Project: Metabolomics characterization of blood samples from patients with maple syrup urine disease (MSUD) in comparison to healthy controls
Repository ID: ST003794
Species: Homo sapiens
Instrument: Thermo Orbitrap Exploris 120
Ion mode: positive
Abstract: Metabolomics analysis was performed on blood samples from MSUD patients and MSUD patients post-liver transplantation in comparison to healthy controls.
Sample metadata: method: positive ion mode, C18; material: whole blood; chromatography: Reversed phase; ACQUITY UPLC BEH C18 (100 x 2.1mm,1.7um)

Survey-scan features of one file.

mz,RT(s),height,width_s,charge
288.289,449,1.1e6,3,-
252.232,449,9.9e5,2,-
111.081,449,8.5e5,3,-
82.538,449,1.3e7,1,-
254.247,449,8.6e6,6,1
123.040,449,8.4e6,1,-
311.313,449,8.3e6,6,1
247.242,449,8.0e6,6,1
95.044,449,5.4e6,1,-
134.071,449,3.9e6,8,-
198.185,449,3.4e6,6,-
100.076,449,2.4e6,5,-
170.154,449,2.3e6,6,-
228.232,449,2.2e6,6,-
240.232,449,1.9e6,4,-
135.117,449,1.7e6,7,-
83.050,449,1.3e6,8,-
268.263,449,1.1e6,4,-
70.569,449,1.1e6,6,-
199.169,449,9.7e5,4,-
86.060,449,9.7e5,6,-
79.055,449,9.0e5,9,-
103.112,449,9.2e6,6,-
83.086,449,7.2e6,8,-
83.061,449,4.7e6,6,-
455.320,449,3.6e6,4,-
79.076,449,2.6e6,4,-
74.061,449,2.1e6,13,-
772.584,449,2.1e6,4,1
156.138,449,2.1e6,6,-
746.568,449,1.2e6,3,-
163.148,449,1.0e6,9,-
150.027,449,1.0e6,13,-
766.594,450,1.9e6,2,-
246.229,450,1.1e6,4,-
85.102,450,2.9e6,9,-
495.352,451,2.6e6,4,-
398.281,451,2.6e6,6,-
282.194,451,1.6e6,4,-
214.167,451,1.1e7,8,-
266.203,451,6.0e6,5,-
84.067,451,3.2e6,7,-
303.165,451,3.0e6,4,-
293.005,452,1.0e7,6,-
367.243,452,8.8e6,5,1
621.498,452,8.4e6,4,1
427.302,452,6.0e6,4,-
365.228,452,5.2e6,5,-
619.480,452,4.6e6,4,1
266.705,452,3.5e6,7,-
456.308,452,2.8e6,4,-
397.780,452,2.8e6,2,-
378.248,452,2.4e6,5,-
193.148,452,2.2e6,2,-
74.033,452,1.4e7,3,-
408.270,452,1.0e7,5,1
247.113,452,7.3e6,6,-
410.310,452,6.9e6,10,1
273.974,452,6.3e6,6,-
186.036,452,6.2e6,5,-
399.261,452,5.4e6,4,-
216.063,452,3.8e6,6,-
206.087,452,3.6e6,5,-
284.973,452,3.6e6,5,-
390.772,452,2.8e6,5,-
401.258,452,2.4e6,5,-
207.926,452,2.2e6,3,-
349.240,452,2.1e6,6,-
363.285,452,2.0e6,2,-
209.052,453,1.3e7,6,-
280.978,453,1.2e7,5,-
441.308,453,5.2e6,4,1
398.266,453,4.7e6,4,-
126.999,453,4.5e6,5,-
224.959,453,3.9e6,5,-
302.007,453,3.7e6,3,-
228.989,453,2.7e6,5,-
170.023,453,9.4e6,5,-
194.653,453,8.0e6,7,-
391.280,453,7.5e6,11,1
379.235,453,6.5e6,5,-
310.038,453,6.1e6,5,-
281.980,453,5.1e6,3,-
418.970,453,5.0e6,4,-
340.878,453,4.2e6,5,3
415.292,453,4.0e6,4,-
377.919,453,3.9e6,4,-
358.235,453,3.8e6,4,-
275.955,453,3.8e6,4,-
324.046,453,3.7e6,4,-
496.201,453,3.5e6,3,-
305.015,453,3.3e6,5,-
218.079,453,3.1e6,5,-
401.999,453,3.0e6,4,-
262.949,453,3.0e6,4,-
375.921,453,2.9e6,3,-
342.875,453,2.8e6,3,-
235.094,453,2.6e6,3,-
343.033,453,2.4e6,4,-
137.021,453,2.2e6,4,-
210.128,453,2.1e6,6,-
282.976,454,1.1e7,5,1
234.929,454,1.0e7,4,-
239.125,454,1.0e7,5,-
261.948,454,8.8e6,5,-
440.994,454,7.7e6,4,-
181.065,454,7.5e6,6,-
203.931,454,7.0e6,5,-
398.937,454,6.7e6,5,-
436.999,454,6.6e6,5,-
197.079,454,5.4e6,5,-
222.962,454,4.8e6,4,-
200.043,454,4.6e6,5,-
277.952,454,4.5e6,4,-
254.961,454,4.4e6,4,-
221.942,454,4.3e6,4,-
359.908,454,4.3e6,4,-
119.011,454,3.9e6,6,-
444.176,454,3.8e6,4,-
504.233,454,3.2e6,4,-
324.002,454,2.7e6,4,-
281.998,454,2.6e6,4,-
322.005,454,2.6e6,3,-
301.011,454,2.6e6,3,-
254.936,454,2.5e6,3,-
307.012,454,2.5e6,5,-
429.994,454,2.4e6,4,-
100.981,454,2.3e6,5,-
400.002,454,2.2e6,4,-
185.066,454,2.1e6,7,-
253.960,454,1.4e7,4,-
314.017,454,1.2e7,4,-
438.996,454,9.5e6,5,-
274.987,454,6.4e6,4,-
119.988,454,6.2e6,5,-
164.032,454,6.1e6,6,-
163.035,454,5.8e6,6,-
238.923,454,5.6e6,4,-
224.089,454,5.6e6,4,-
439.998,454,5.4e6,4,-
241.123,454,5.2e6,5,-
273.967,454,4.5e6,3,-
326.043,454,4.4e6,4,-
158.022,454,4.2e6,5,-
221.071,454,3.7e6,5,-
199.048,454,3.2e6,5,-
145.009,454,3.1e6,4,-
442.991,454,3.1e6,3,-
460.339,454,2.9e6,4,-
294.006,454,2.7e6,3,-
444.158,454,2.5e6,3,-
442.160,454,2.5e6,4,-
371.934,454,2.5e6,4,-
202.040,454,2.5e6,3,-
379.916,454,2.5e6,3,-
358.887,454,2.3e6,3,-
240.973,454,2.1e6,2,-
396.262,454,2.1e6,4,-
303.056,454,2.0e6,6,-
236.926,455,1.4e7,4,-
417.968,455,1.2e7,5,-
145.001,455,1.1e7,5,-
271.977,455,1.1e7,6,1
101.977,455,8.4e6,6,-
219.074,455,7.3e6,5,-
169.026,455,7.2e6,6,-
205.928,455,6.7e6,5,-
423.960,455,5.0e6,4,-
205.067,455,4.8e6,5,-
404.929,455,4.2e6,3,-
223.939,455,3.5e6,4,-
176.032,455,3.5e6,5,-
335.045,455,3.4e6,4,-
312.035,455,3.1e6,5,-
361.905,455,3.1e6,3,-
276.985,455,3.0e6,2,-
388.968,455,2.8e6,5,-
269.980,455,8.0e6,4,-
186.027,455,7.2e6,5,-
369.937,455,7.0e6,4,-
246.022,455,6.0e6,5,-
204.064,455,5.5e6,5,-
292.009,455,4.9e6,5,-
226.991,455,4.5e6,4,-
438.001,455,4.2e6,4,-
441.995,455,3.4e6,4,-
262.968,455,3.2e6,4,-
248.020,455,2.6e6,5,-
382.968,455,2.5e6,4,-
193.062,455,2.4e6,5,-
94.028,456,7.2e6,3,-
202.659,456,7.1e6,9,-
214.669,456,3.9e6,7,-
207.670,456,3.1e6,11,-
350.906,456,3.0e6,5,-
370.939,456,2.9e6,5,-
301.036,456,8.8e6,6,-
192.646,456,8.6e6,11,-
179.054,456,6.7e6,7,-
297.042,456,5.6e6,4,-
